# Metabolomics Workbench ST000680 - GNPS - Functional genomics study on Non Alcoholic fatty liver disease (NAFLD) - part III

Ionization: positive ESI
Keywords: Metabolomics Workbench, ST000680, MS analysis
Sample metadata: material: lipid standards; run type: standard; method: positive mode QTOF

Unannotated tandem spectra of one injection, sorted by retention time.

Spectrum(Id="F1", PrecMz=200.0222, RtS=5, msms=[(54.987, 6), (71.950, 2), (98.973, 100), (139.997, 22), (158.990, 10), (159.027, 13)])

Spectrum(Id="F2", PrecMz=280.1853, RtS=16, msms=[(121.028, 5), (122.031, 4), (149.023, 100), (150.026, 99), (205.085, 7), (206.088, 21)])

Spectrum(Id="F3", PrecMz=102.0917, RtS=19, msms=[(60.045, 100), (60.082, 20), (102.088, 95)])

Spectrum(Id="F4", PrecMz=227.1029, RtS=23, msms=[(62.983, 44), (88.978, 8), (104.991, 7), (108.926, 11), (121.039, 7), (124.920, 27), (126.089, 11), (138.029, 9), (142.931, 100), (144.985, 48), (164.064, 6), (165.066, 14), (166.093, 9), (166.956, 9), (167.003, 11), (167.050, 28), (169.063, 6), (183.007, 11), (183.081, 10), (184.069, 7), (184.980, 12), (186.066, 9), (191.107, 5), (197.103, 9), (209.004, 12), (209.076, 10), (209.113, 18), (209.153, 11)])

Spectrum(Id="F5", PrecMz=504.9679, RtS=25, msms=[(104.993, 25), (186.996, 63), (258.959, 2), (268.998, 100), (277.135, 3), (280.980, 6), (344.969, 3), (362.999, 8), (422.964, 82), (423.140, 2), (443.006, 2), (444.966, 10), (445.003, 5), (504.970, 57)])

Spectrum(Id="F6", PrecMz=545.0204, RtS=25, msms=[(128.951, 5), (135.004, 27), (186.995, 4), (217.004, 5), (217.068, 5), (233.037, 12), (267.055, 5), (267.118, 13), (267.160, 10), (267.187, 4), (268.992, 12), (299.006, 100), (299.082, 8), (301.138, 4), (320.937, 4), (380.926, 4), (433.002, 9), (458.983, 2), (462.997, 5), (463.022, 19), (463.053, 14), (467.011, 9), (484.988, 5), (485.094, 18), (545.014, 100)])

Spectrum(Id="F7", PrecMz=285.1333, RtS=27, msms=[(59.062, 36), (59.068, 18), (69.035, 52), (81.078, 14), (104.990, 11), (114.095, 22), (142.083, 34), (155.036, 36), (164.920, 13), (164.997, 70), (165.073, 20), (165.090, 27), (172.050, 27), (181.012, 35), (181.027, 21), (184.100, 14), (199.027, 18), (201.121, 22), (202.970, 74), (203.061, 48), (224.979, 31), (225.050, 100), (225.061, 16), (225.103, 23), (225.117, 16), (253.073, 17), (266.917, 25), (268.163, 8)])

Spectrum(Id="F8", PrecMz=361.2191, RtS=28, msms=[(105.034, 7), (128.950, 13), (135.004, 4), (163.072, 30), (164.078, 37), (240.912, 18), (240.949, 10), (240.990, 34), (278.948, 8), (278.967, 8), (279.132, 32), (298.999, 6), (301.060, 20), (301.142, 100), (301.175, 14), (301.192, 11), (301.222, 14), (302.137, 13), (302.156, 6), (344.222, 9), (344.239, 6), (361.223, 83)])

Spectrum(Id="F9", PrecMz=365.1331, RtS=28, msms=[(59.062, 1), (64.980, 2), (88.113, 4), (89.117, 4), (149.028, 1), (151.075, 1), (164.919, 5), (186.992, 5), (204.938, 4), (205.082, 1), (263.017, 3), (279.152, 3), (283.109, 5), (283.159, 7), (303.144, 5), (320.293, 21), (347.119, 2), (365.136, 100)])

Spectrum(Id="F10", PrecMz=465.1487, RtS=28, msms=[(104.989, 5), (128.956, 3), (147.045, 2), (186.995, 21), (225.051, 2), (240.951, 3), (262.893, 3), (296.921, 3), (301.143, 100), (339.019, 4), (339.039, 2), (342.923, 3), (403.043, 2), (404.952, 4), (404.976, 4), (420.997, 11), (421.012, 8), (430.189, 3), (430.261, 3), (447.006, 3)])

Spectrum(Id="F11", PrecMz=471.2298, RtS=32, msms=[(59.062, 19), (85.081, 3), (113.063, 2), (248.142, 2), (302.880, 1), (350.903, 1), (408.925, 4), (410.877, 2), (411.149, 4), (427.023, 1), (454.213, 2), (471.228, 100)])

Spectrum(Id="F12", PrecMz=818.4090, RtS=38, msms=[(119.086, 14), (121.070, 2), (135.078, 3), (267.122, 4), (281.133, 3), (281.150, 5), (387.176, 29), (397.193, 2), (404.207, 15), (415.210, 100), (432.237, 67), (818.416, 44)])

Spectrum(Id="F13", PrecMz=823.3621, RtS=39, msms=[(409.162, 29), (437.193, 100), (823.367, 42)])

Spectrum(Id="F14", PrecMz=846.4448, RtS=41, msms=[(119.086, 8), (135.080, 3), (281.144, 4), (295.109, 2), (397.198, 3), (413.902, 2), (415.212, 100), (432.237, 69), (846.444, 53)])

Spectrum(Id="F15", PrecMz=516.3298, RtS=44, msms=[(59.065, 2), (88.108, 1), (88.116, 1), (100.112, 1), (101.070, 2), (101.109, 4), (102.106, 1), (102.128, 26), (230.256, 1), (414.942, 2), (415.211, 1), (417.213, 1), (455.956, 1), (481.225, 1), (499.266, 1), (499.347, 2), (499.403, 1), (516.328, 100)])

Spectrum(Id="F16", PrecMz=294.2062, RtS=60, msms=[(57.070, 3), (133.097, 3), (151.090, 9), (151.098, 9), (161.095, 100), (165.056, 20), (179.111, 14), (203.087, 2), (203.101, 16), (203.110, 44), (221.114, 92), (235.170, 2), (235.187, 7), (277.155, 7), (277.178, 27), (277.192, 15), (277.203, 11), (277.234, 47)])

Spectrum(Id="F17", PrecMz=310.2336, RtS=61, msms=[(88.114, 1), (101.062, 14), (149.021, 2), (179.129, 4), (219.110, 1), (227.122, 3), (237.121, 8), (251.141, 6), (265.186, 6), (279.160, 2), (293.174, 20), (293.198, 2), (293.226, 3), (310.236, 100)])

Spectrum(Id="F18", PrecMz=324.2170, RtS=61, msms=[(101.062, 1), (105.034, 19), (115.073, 4), (149.022, 24), (149.059, 13), (149.069, 5), (159.042, 8), (177.057, 16), (195.061, 31), (205.086, 15), (263.990, 11), (271.206, 2), (279.104, 20), (279.165, 48), (289.145, 7), (289.193, 15), (307.192, 29), (324.220, 100)])

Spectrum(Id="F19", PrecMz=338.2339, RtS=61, msms=[(59.062, 100), (60.066, 19), (60.086, 16), (88.112, 5), (148.896, 5), (149.014, 3), (149.031, 7), (233.156, 2), (279.119, 11), (279.154, 9), (280.092, 4), (296.957, 5), (303.231, 6), (320.251, 11), (321.216, 3), (321.241, 14)])

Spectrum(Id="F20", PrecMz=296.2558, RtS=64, msms=[(121.028, 3), (149.023, 100), (205.085, 18), (279.158, 25), (296.255, 30)])

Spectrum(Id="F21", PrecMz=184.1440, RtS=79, msms=[(59.064, 16), (82.998, 100), (84.081, 49), (96.086, 36), (98.092, 5), (101.006, 56), (101.112, 27), (124.022, 61), (125.111, 10), (142.044, 5), (142.135, 16), (143.055, 46), (184.141, 82)])

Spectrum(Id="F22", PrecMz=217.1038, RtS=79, msms=[(54.986, 3), (59.063, 8), (67.054, 1), (98.977, 42), (133.973, 2), (158.005, 10), (158.015, 20), (173.073, 4), (175.982, 2), (199.102, 6), (200.084, 8), (217.104, 100)])

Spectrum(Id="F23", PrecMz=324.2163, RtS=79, msms=[(88.110, 4), (101.059, 2), (149.021, 32), (205.084, 20), (223.110, 5), (231.158, 7), (279.095, 4), (279.153, 24), (279.169, 19), (279.787, 5), (282.977, 4), (289.160, 4), (306.200, 4), (307.189, 8), (307.223, 9), (307.276, 6), (324.220, 100)])

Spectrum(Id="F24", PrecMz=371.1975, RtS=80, msms=[(55.056, 1), (59.063, 55), (88.111, 7), (88.117, 2), (109.103, 8), (129.053, 10), (166.953, 3), (172.107, 5), (266.990, 10), (268.975, 26), (355.075, 37), (371.200, 100)])

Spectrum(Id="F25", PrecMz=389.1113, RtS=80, msms=[(59.062, 6), (111.092, 26), (128.955, 3), (149.045, 31), (207.028, 10), (207.040, 43), (223.063, 100), (225.049, 8), (265.017, 5), (281.050, 41), (297.076, 36), (344.943, 21), (345.019, 16), (355.073, 37), (372.323, 32)])

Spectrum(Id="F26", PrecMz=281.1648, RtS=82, msms=[(121.029, 4), (122.032, 3), (123.033, 4), (149.023, 60), (150.026, 90), (151.028, 100), (205.084, 4), (206.087, 9), (207.091, 27), (281.164, 34)])

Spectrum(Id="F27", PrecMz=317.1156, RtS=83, msms=[(59.062, 3), (59.069, 3), (88.110, 3), (98.973, 10), (196.910, 2), (196.937, 4), (246.230, 4), (256.964, 76), (257.031, 2), (257.239, 2), (258.956, 2), (264.244, 2), (274.975, 4), (282.251, 6), (300.260, 6), (317.112, 100)])

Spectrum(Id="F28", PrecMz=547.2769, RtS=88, msms=[(59.062, 9), (121.064, 1), (133.093, 1), (163.124, 1), (165.089, 1), (177.110, 1), (209.120, 1), (248.203, 1), (269.135, 1), (271.153, 1), (291.229, 3), (292.233, 1), (316.177, 1), (336.273, 1), (399.101, 1), (403.229, 1), (404.229, 1), (422.952, 1), (487.097, 1), (502.945, 1), (502.960, 1), (503.062, 1), (530.378, 13), (530.415, 1), (547.281, 100)])

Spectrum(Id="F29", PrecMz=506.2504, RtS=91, msms=[(105.070, 16), (119.050, 4), (249.113, 14), (293.105, 3), (369.172, 14), (383.151, 4), (489.227, 100), (506.255, 24)])

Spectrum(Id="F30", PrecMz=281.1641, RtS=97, msms=[(121.028, 4), (122.031, 4), (123.031, 3), (149.023, 59), (150.026, 85), (151.028, 100), (205.085, 4), (206.089, 8), (207.091, 22), (239.148, 2), (281.163, 31)])
